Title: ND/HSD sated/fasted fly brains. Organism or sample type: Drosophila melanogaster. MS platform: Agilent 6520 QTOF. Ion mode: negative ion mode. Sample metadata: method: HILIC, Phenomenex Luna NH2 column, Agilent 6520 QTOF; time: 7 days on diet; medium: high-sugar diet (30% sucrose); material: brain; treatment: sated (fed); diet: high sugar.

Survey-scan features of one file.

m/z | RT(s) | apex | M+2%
503.961 | 1136 | 1.6e3 | 22
300.051 | 1136 | 9.2e2 | -
150.943 | 1138 | 1.4e3 | -
98.960 | 1138 | 7.9e2 | -
270.888 | 1139 | 8.7e2 | -
416.276 | 1139 | 6.8e2 | -
73.037 | 1140 | 1.6e3 | -
118.029 | 1141 | 8.8e2 | -
71.022 | 1142 | 1.5e3 | -
255.242 | 1142 | 1.2e3 | -
466.954 | 1142 | 8.4e2 | -
147.042 | 1142 | 7.4e2 | -
210.926 | 1143 | 1.8e3 | -
352.867 | 1143 | 1.5e3 | -
152.054 | 1143 | 1.2e3 | -
293.897 | 1143 | 9.6e2 | -
300.059 | 1143 | 6.7e2 | -
317.991 | 1144 | 1.7e3 | -
396.959 | 1144 | 1.4e3 | -
242.015 | 1144 | 8.0e2 | -
388.980 | 1144 | 6.8e2 | -
588.962 | 1144 | 6.5e2 | -
293.902 | 1145 | 1.0e3 | -
173.114 | 1145 | 1.0e3 | -
476.854 | 1145 | 7.9e2 | -
257.934 | 1146 | 9.6e2 | -
319.989 | 1146 | 8.0e2 | -
474.935 | 1146 | 6.9e2 | -
132.944 | 1147 | 1.7e3 | -
437.062 | 1147 | 1.5e3 | -
384.978 | 1147 | 1.5e3 | -
344.019 | 1147 | 1.4e3 | -
212.967 | 1147 | 1.3e3 | -
524.975 | 1147 | 1.2e3 | -
78.967 | 1147 | 9.6e2 | -
538.959 | 1147 | 7.4e2 | -
380.913 | 1147 | 7.4e2 | -
516.990 | 1148 | 2.0e3 | -
404.945 | 1148 | 1.7e3 | -
172.013 | 1148 | 1.1e3 | -
344.024 | 1148 | 1.0e3 | -
525.077 | 1148 | 9.2e2 | -
619.322 | 1148 | 7.9e2 | -
488.967 | 1148 | 7.9e2 | -
638.790 | 1148 | 6.5e2 | -
441.965 | 1149 | 1.5e3 | -
267.055 | 1149 | 1.5e3 | -
506.966 | 1149 | 1.5e3 | -
140.995 | 1149 | 1.3e3 | -
312.913 | 1149 | 1.2e3 | -
499.976 | 1149 | 1.1e3 | -
594.964 | 1149 | 1.1e3 | -
558.944 | 1149 | 1.1e3 | -
363.991 | 1149 | 1.0e3 | -
500.957 | 1149 | 9.2e2 | -
602.949 | 1149 | 8.4e2 | -
176.991 | 1149 | 8.1e2 | -
482.920 | 1149 | 7.9e2 | -
553.076 | 1149 | 7.0e2 | -
518.853 | 1150 | 1.7e3 | -
347.007 | 1150 | 1.5e3 | -
427.990 | 1150 | 1.1e3 | -
283.270 | 1150 | 8.8e2 | -
446.994 | 1150 | 8.3e2 | -
309.110 | 1150 | 8.2e2 | -
492.958 | 1150 | 7.6e2 | -
338.903 | 1151 | 2.0e3 | -
480.968 | 1151 | 1.9e3 | -
414.981 | 1151 | 1.7e3 | -
171.145 | 1151 | 8.5e2 | -
473.853 | 1151 | 8.1e2 | -
621.339 | 1151 | 7.8e2 | -
115.081 | 1151 | 7.6e2 | -
419.997 | 1151 | 7.1e2 | -
412.834 | 1152 | 1.6e3 | -
492.965 | 1152 | 9.6e2 | -
143.117 | 1152 | 8.6e2 | -
536.818 | 1152 | 6.9e2 | -
654.934 | 1152 | 6.7e2 | -
397.870 | 1153 | 2.0e3 | -
188.973 | 1153 | 1.3e3 | -
578.824 | 1153 | 1.2e3 | -
442.873 | 1153 | 6.6e2 | -
490.804 | 1153 | 6.3e2 | -
198.960 | 1154 | 1.5e3 | -
255.234 | 1154 | 1.3e3 | -
628.060 | 1154 | 1.2e3 | -
176.981 | 1154 | 9.8e2 | -
334.868 | 1154 | 8.4e2 | -
174.163 | 1154 | 7.5e2 | -
354.859 | 1154 | 7.4e2 | -
644.033 | 1154 | 6.9e2 | -
312.906 | 1155 | 1.6e3 | -
114.022 | 1155 | 1.1e3 | -
186.979 | 1155 | 9.3e2 | -
441.959 | 1155 | 8.9e2 | -
428.881 | 1155 | 7.4e2 | -
372.872 | 1155 | 6.4e2 | -
293.894 | 1156 | 2.0e3 | -
475.843 | 1156 | 1.6e3 | -
